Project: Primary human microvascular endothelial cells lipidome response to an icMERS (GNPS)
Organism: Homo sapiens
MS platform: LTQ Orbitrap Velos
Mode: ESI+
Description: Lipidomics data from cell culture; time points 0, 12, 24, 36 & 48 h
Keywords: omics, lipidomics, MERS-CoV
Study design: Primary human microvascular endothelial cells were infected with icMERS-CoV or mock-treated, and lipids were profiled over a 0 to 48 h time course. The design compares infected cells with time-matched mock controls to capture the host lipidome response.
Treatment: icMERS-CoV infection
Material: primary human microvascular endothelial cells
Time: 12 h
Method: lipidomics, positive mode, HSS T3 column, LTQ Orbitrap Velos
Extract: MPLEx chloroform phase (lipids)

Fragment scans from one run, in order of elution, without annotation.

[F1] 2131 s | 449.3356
432.3162 (49), 431.4214 (999), 413.4372 (89), 393.1143 (64), 391.4650 (88), 389.4785 (52), 123.0834 (126)

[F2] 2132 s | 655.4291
638.3838 (392), 637.5436 (401), 599.3677 (528), 597.5358 (671), 581.0941 (122), 543.4257 (999), 529.4468 (206), 371.3037 (132), 369.3919 (149), 297.3053 (117)

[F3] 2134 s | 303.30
247.2639 (474), 233.2238 (390), 219.1931 (442), 205.1715 (460), 191.1690 (481), 177.1475 (554), 163.1705 (782), 149.1354 (999), 135.0839 (941), 121.1178 (448)

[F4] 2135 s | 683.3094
666.3660 (999), 665.6666 (136)

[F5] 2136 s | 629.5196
629.5212 (999), 614.4972 (20), 543.4602 (82), 517.3960 (428), 487.3979 (33), 475.3985 (71), 461.3335 (29), 431.3356 (222), 363.2733 (19)

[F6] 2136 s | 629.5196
543.5296 (142), 517.4594 (999), 487.4468 (75), 461.3885 (51), 431.3871 (207)

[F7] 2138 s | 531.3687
514.4858 (88), 513.2513 (999), 499.6530 (48), 489.4034 (49), 486.1991 (125), 475.3435 (728), 473.4784 (168), 471.5003 (61), 457.3800 (125), 419.2213 (64)

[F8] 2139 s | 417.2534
417.2541 (115), 361.1916 (999), 305.1292 (238)

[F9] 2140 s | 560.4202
557.7048 (105), 517.3243 (222), 473.3199 (464), 430.2549 (141), 417.2541 (999), 361.1933 (643), 311.9562 (114), 245.8677 (114), 227.2001 (155), 136.0912 (107)

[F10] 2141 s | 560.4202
552.0899 (99), 543.3870 (365), 542.4680 (731), 541.5859 (313), 525.4390 (129), 514.4869 (103), 504.4332 (128), 503.5518 (109), 499.4338 (103), 473.3376 (999)

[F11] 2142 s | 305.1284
305.1292 (646), 249.0669 (999)

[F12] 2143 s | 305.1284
287.3560 (51), 249.7506 (64), 249.0836 (999)

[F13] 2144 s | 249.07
231.1612 (999), 221.2279 (161), 189.1096 (207), 179.1770 (240), 165.1236 (126), 161.2074 (198), 151.1898 (192), 135.1210 (117), 127.1070 (116), 109.1095 (193)

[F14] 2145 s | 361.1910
361.1918 (699), 306.1328 (776), 305.1293 (999), 250.0701 (219), 249.0670 (455)

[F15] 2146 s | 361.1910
306.1501 (999), 305.1414 (507)

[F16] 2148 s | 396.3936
379.3449 (168), 378.3420 (999), 368.3998 (291), 360.4301 (172), 354.3636 (275), 338.3533 (94), 337.2555 (95), 336.3375 (124), 327.2681 (164), 323.3980 (105)

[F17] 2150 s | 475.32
457.4651 (44), 419.2934 (999), 418.3383 (372), 417.3398 (41), 363.2468 (110), 362.2584 (48)

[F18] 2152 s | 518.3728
473.3162 (91), 432.3384 (126), 417.2542 (489), 361.1916 (999), 305.1293 (86)

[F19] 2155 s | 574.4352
565.5965 (556), 557.5391 (603), 556.4883 (715), 555.5878 (257), 539.5560 (210), 529.4833 (266), 518.4139 (221), 255.2643 (950), 228.2356 (383), 227.2015 (999)

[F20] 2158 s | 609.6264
591.4872 (48), 553.3831 (108), 355.1114 (41), 312.3589 (999), 298.2967 (115)

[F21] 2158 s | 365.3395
365.3401 (711), 347.3294 (389), 155.1064 (474), 151.1478 (682), 137.1322 (677), 137.0958 (393), 123.1165 (855), 113.0593 (999), 109.1008 (967), 95.0850 (527)

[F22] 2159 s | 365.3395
347.3531 (999), 319.3797 (268), 295.2930 (190), 281.2582 (264), 267.2664 (177), 253.2440 (176), 239.1994 (218), 225.1711 (227), 211.1846 (160), 197.1637 (159)

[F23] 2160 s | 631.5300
631.5248 (115), 545.4660 (119), 544.4467 (112), 519.3939 (864), 518.4250 (999), 517.4243 (185), 488.4106 (58), 476.4527 (63), 433.3564 (96), 432.3557 (165)

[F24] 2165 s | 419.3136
401.4559 (67), 363.1866 (125), 293.1675 (231), 289.1937 (103), 275.1399 (999), 261.1608 (135), 149.0534 (52), 141.1462 (99), 127.1393 (784), 113.1299 (103)

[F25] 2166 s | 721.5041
704.6140 (260), 703.6876 (999), 702.8495 (161), 701.3767 (179), 665.4496 (214), 663.7409 (381), 661.6642 (333), 606.6693 (397), 591.5873 (214), 184.1254 (253)

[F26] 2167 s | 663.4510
551.3276 (114), 495.2640 (571), 439.2015 (999), 383.1393 (342), 327.0762 (47)

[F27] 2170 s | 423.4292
406.2695 (214), 405.3776 (999), 387.3458 (93), 377.3397 (152), 367.2756 (398), 350.3327 (214), 155.1227 (444), 140.0839 (623), 123.0985 (153), 99.0746 (731)

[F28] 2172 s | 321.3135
321.3141 (999), 303.3040 (187), 149.1321 (38), 135.1165 (50), 123.1165 (48), 121.1009 (34), 111.1164 (73), 109.1008 (79), 97.1007 (101), 95.0850 (80)

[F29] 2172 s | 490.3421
434.2522 (294), 433.2538 (60), 378.1895 (999), 377.1863 (360), 322.1270 (133), 321.1238 (112)

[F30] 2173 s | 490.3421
473.4835 (149), 472.5474 (165), 434.2910 (999), 433.2228 (158), 378.2784 (92)

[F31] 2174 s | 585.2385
568.2496 (999), 567.4008 (361), 529.2856 (73), 475.3426 (60), 441.2829 (48), 339.9435 (128), 211.1671 (209)

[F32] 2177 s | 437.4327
419.3976 (999), 401.4336 (446), 193.1832 (471), 165.1324 (346), 151.1386 (609), 137.1133 (364), 125.0919 (312), 123.0879 (447), 111.1107 (280), 109.0647 (525)

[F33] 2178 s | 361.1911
361.1920 (999), 305.1294 (805), 249.0670 (202)

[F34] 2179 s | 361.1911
305.1538 (999), 249.0753 (40)

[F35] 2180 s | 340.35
323.3542 (999), 305.3509 (512)

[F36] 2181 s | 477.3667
460.2949 (131), 459.4706 (999), 458.5571 (47), 441.5077 (99), 421.3005 (191), 420.3618 (82), 419.3721 (45), 193.2002 (47), 151.1229 (118), 109.1191 (64)

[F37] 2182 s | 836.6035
819.6161 (213), 651.6021 (417), 227.1972 (999)

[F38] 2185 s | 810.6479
625.5153 (256), 603.5319 (302), 417.2543 (60), 339.2888 (72), 227.1999 (114), 207.9975 (999), 184.0728 (914), 120.9657 (115)

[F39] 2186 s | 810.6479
792.6704 (42), 625.5728 (217), 473.3093 (999), 417.2274 (142)

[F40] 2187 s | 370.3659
353.3151 (183), 352.3857 (999), 342.3112 (53), 335.3409 (144), 334.3508 (45), 325.3444 (87), 324.3857 (80), 314.3861 (326)

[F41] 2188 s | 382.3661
366.4480 (176), 365.3682 (999), 355.3733 (737), 347.2935 (80), 338.3940 (176), 327.2418 (235), 325.3071 (81), 324.3789 (273), 323.3417 (201), 285.3019 (242)

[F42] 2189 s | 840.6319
823.5984 (40), 822.5763 (55), 655.5764 (197), 227.1947 (999)

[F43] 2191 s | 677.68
661.5122 (58), 659.5114 (122), 621.3954 (72), 619.5845 (61), 340.3393 (505), 339.3490 (999), 338.3554 (554), 322.3842 (44)

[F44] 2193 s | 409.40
409.4031 (119), 391.3950 (999), 373.3598 (185), 165.1619 (106), 151.1413 (155), 137.1267 (80), 125.1103 (96), 123.0967 (133), 111.1182 (95), 109.1217 (124)

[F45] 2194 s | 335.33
335.3300 (999), 317.3199 (74), 191.1787 (69), 167.1426 (84), 149.1322 (52), 125.0958 (74), 123.1165 (107), 111.1164 (60), 109.1008 (97), 97.1007 (56)

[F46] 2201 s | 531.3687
514.3968 (143), 513.4450 (961), 486.1992 (266), 475.3553 (999), 474.2677 (85), 473.3934 (201), 471.5190 (107), 457.2936 (86), 419.4036 (114), 418.4135 (96)

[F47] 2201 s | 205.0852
205.0872 (720), 186.0567 (364), 163.1475 (458), 149.1317 (714), 135.1168 (999), 130.0468 (297), 129.8848 (346), 121.1010 (562), 107.0855 (335)

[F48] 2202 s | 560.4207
552.3320 (125), 543.4286 (403), 542.4559 (686), 541.4958 (208), 515.3329 (201), 504.3955 (119), 499.3367 (146), 487.3495 (102), 476.3400 (182), 473.2968 (999)

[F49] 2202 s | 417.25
417.2543 (150), 361.1917 (999), 305.1292 (168)

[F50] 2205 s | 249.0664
231.2477 (999), 221.2668 (66), 205.2450 (122), 203.0773 (193), 193.1806 (138), 177.1505 (88), 151.1570 (147), 149.1649 (159), 137.0442 (121), 127.1142 (63)

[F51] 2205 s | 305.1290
305.1293 (641), 249.0670 (999)

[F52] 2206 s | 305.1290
287.2106 (53), 249.0924 (999)

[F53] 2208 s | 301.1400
301.1404 (999), 283.3222 (14), 282.3149 (57), 273.2610 (38), 272.2578 (117), 259.1630 (11), 245.0778 (20), 240.2329 (51), 169.7894 (9), 158.1854 (9)

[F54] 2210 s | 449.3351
432.3990 (59), 431.3732 (999), 413.3835 (80), 393.2782 (104), 391.4063 (83), 371.2950 (77), 309.2945 (42), 291.2024 (43), 123.0941 (82)

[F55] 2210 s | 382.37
382.3688 (999), 364.3583 (188), 354.3722 (422), 323.3300 (757), 322.3456 (165), 298.3103 (33), 284.3305 (208), 99.0436 (32)

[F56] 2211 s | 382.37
382.3647 (544), 365.2961 (117), 364.3744 (804), 354.4128 (999), 323.3641 (264), 298.3062 (54)

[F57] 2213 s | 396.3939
379.3102 (226), 378.3649 (999), 360.3541 (149), 354.3821 (327), 350.3972 (78), 337.3902 (123), 336.3723 (175), 324.3890 (61), 323.3523 (427), 268.2573 (69)

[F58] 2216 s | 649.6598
589.5239 (74), 581.8779 (47), 554.6577 (57), 360.0161 (51), 352.0787 (49), 341.7158 (49), 312.3219 (73), 186.0765 (114), 185.0766 (199), 184.0728 (999)

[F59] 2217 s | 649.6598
631.6331 (67), 338.3567 (505), 312.3158 (999)

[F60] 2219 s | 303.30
303.3035 (999), 247.1814 (323), 233.2257 (297), 205.1900 (278), 191.1772 (301), 177.1627 (378), 163.1394 (509), 149.0708 (694), 135.0678 (632), 121.0658 (312)

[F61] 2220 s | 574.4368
565.3879 (263), 557.3610 (755), 556.4891 (837), 555.7504 (236), 518.3911 (192), 516.3644 (285), 256.2753 (240), 255.2150 (999), 228.2715 (215), 227.2143 (598)

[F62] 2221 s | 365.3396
365.3405 (655), 347.3303 (377), 155.1064 (510), 151.1478 (691), 137.1322 (805), 127.0751 (367), 123.1165 (818), 113.0593 (999), 109.1008 (826), 95.0850 (507)

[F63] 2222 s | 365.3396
347.3262 (999), 319.3800 (339), 295.2097 (196), 281.2360 (290), 267.2689 (195), 253.1978 (181), 239.1883 (225), 225.1921 (198), 211.1741 (161), 197.1820 (158)

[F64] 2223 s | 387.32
370.3144 (298), 369.2946 (235), 331.1971 (68), 219.2545 (109), 201.1198 (999), 173.0530 (99)

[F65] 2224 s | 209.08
191.1207 (999), 167.0270 (637), 149.0475 (945)

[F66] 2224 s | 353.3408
335.3294 (619), 151.1475 (370), 149.1324 (508), 137.1322 (514), 123.1164 (995), 121.1009 (352), 111.1164 (677), 109.1009 (999), 97.1006 (728), 95.0849 (673)

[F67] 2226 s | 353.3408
335.3558 (999), 321.3741 (91), 317.3683 (201), 297.3395 (78), 177.2115 (49), 167.2185 (104), 149.1959 (42), 143.1161 (76), 139.1660 (41), 123.1409 (117)

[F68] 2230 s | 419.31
401.3669 (122), 363.1696 (243), 293.1900 (351), 289.0450 (218), 275.0740 (999), 261.0581 (237), 149.0004 (163), 127.0952 (733), 113.0737 (121), 85.0610 (233)

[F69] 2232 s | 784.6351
599.4965 (126), 577.5150 (207), 473.3159 (253), 417.2538 (895), 361.1916 (999), 312.3251 (139), 207.9974 (674), 184.0728 (904), 120.9656 (89)

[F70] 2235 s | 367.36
350.3595 (233), 349.3588 (999), 331.3026 (213), 311.3401 (108), 309.3531 (59), 283.2985 (81), 191.1746 (64), 149.0867 (69), 123.1138 (81), 109.1094 (59)

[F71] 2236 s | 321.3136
321.3142 (999), 303.3040 (189), 149.1322 (44), 135.1166 (50), 123.1165 (49), 121.1008 (41), 111.1165 (77), 109.1008 (76), 97.1007 (100), 95.0850 (77)

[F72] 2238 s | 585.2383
568.2960 (999), 567.6639 (359), 566.6967 (74), 529.5166 (69), 475.3079 (78), 441.3343 (49), 419.2537 (41), 339.9841 (136), 211.1537 (240)

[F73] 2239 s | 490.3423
434.2525 (273), 378.1896 (999), 377.1862 (407), 322.1273 (160), 321.1229 (96)

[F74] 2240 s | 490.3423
473.4729 (112), 472.4895 (177), 434.8937 (41), 434.2704 (999), 433.3850 (177), 378.2599 (85)

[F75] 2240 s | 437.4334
165.1634 (152), 151.1478 (570), 149.1320 (152), 137.1321 (443), 125.1321 (213), 123.1165 (750), 111.1164 (626), 109.1008 (999), 97.1007 (619), 95.0850 (482)

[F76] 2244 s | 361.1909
361.1917 (999), 305.1292 (820), 249.0668 (216)

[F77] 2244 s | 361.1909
305.1290 (999)

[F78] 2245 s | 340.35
323.3329 (999), 322.3614 (111), 305.3183 (465), 304.3385 (63)

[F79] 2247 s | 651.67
595.3166 (852), 539.2537 (999), 483.1907 (68), 184.0729 (170)

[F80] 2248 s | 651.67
596.3627 (279), 595.3740 (999), 539.3188 (108), 339.3083 (45), 314.3404 (87), 313.3429 (185), 312.3497 (125)

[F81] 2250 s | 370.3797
352.3563 (999), 342.3004 (42), 340.3551 (101), 325.3283 (285), 324.3258 (132), 314.3384 (43), 314.1866 (100), 310.3457 (81), 106.0855 (44), 95.0849 (44)

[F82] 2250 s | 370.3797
355.1175 (48), 353.3985 (153), 352.3680 (999), 342.3844 (61), 335.3624 (87), 325.3612 (90), 324.3522 (50), 314.2743 (111), 310.3328 (57), 296.2517 (84)

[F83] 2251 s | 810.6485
625.5142 (273), 603.5322 (272), 339.2883 (76), 312.3240 (96), 227.1996 (58), 207.9975 (980), 184.0729 (999), 120.9657 (149), 110.0212 (49), 95.0848 (46)

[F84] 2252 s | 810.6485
723.6615 (46), 625.5662 (306), 499.3370 (174), 473.2885 (999), 417.2811 (132)

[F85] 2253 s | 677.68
661.5226 (78), 659.6009 (67), 621.4203 (48), 340.3556 (575), 339.3500 (999), 338.3525 (501), 313.3640 (48), 184.1467 (98)

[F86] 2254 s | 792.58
775.3983 (321), 607.5867 (143), 227.1732 (999)

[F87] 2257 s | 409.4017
165.1633 (282), 151.1477 (607), 149.1317 (182), 137.1322 (565), 125.1320 (300), 123.1165 (977), 111.1164 (597), 109.1007 (999), 97.1007 (509), 95.0850 (543)

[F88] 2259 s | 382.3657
367.4447 (98), 366.4004 (445), 323.3841 (999), 146.1066 (44)

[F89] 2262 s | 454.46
454.4638 (538), 437.3956 (999), 436.4832 (255), 422.4917 (61), 394.4214 (92)

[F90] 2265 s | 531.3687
514.5385 (326), 513.5890 (999), 485.4396 (151), 475.3892 (779), 473.4945 (145), 471.6689 (112), 456.9071 (137), 341.4044 (194), 255.2167 (118), 227.1151 (130)

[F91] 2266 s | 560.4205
543.3644 (353), 542.4244 (549), 525.3089 (126), 517.4178 (212), 515.4518 (137), 504.3991 (422), 500.4072 (138), 499.4233 (195), 473.4424 (999), 472.8108 (140)

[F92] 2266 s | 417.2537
417.2549 (48), 361.1917 (999), 305.1291 (692), 249.0670 (140)

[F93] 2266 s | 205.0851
205.0861 (512), 149.1323 (762), 135.1165 (999), 126.0443 (374), 121.1009 (742)

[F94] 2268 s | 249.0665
232.0648 (130), 231.1946 (999), 221.2588 (125), 203.2095 (114), 191.1732 (95), 179.1996 (227), 175.0797 (208), 163.1685 (186), 151.1656 (123), 135.0629 (104)

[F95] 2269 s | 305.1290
249.0948 (999)

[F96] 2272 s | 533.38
516.4715 (272), 515.5398 (921), 514.8099 (102), 497.5966 (112), 477.4024 (124), 475.5450 (257), 474.4190 (626), 473.4882 (999), 459.4915 (164), 417.4245 (109)

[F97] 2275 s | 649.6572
585.6477 (67), 465.5039 (72), 462.1850 (70), 415.9958 (62), 386.1621 (65), 355.2011 (75), 312.3253 (999), 305.0134 (64), 184.0730 (290), 101.8895 (61)

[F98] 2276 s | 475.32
475.3245 (220), 419.2610 (861), 418.2579 (256), 363.1982 (999), 362.1954 (702), 361.1922 (98), 306.1320 (45)

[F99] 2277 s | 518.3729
473.3164 (420), 417.2544 (999), 361.1918 (786)

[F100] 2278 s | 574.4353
557.4433 (491), 556.6075 (999), 555.6074 (254), 529.4120 (248), 518.3215 (225), 516.9007 (249), 515.9197 (162), 497.3959 (130), 473.4683 (410), 255.2560 (131)
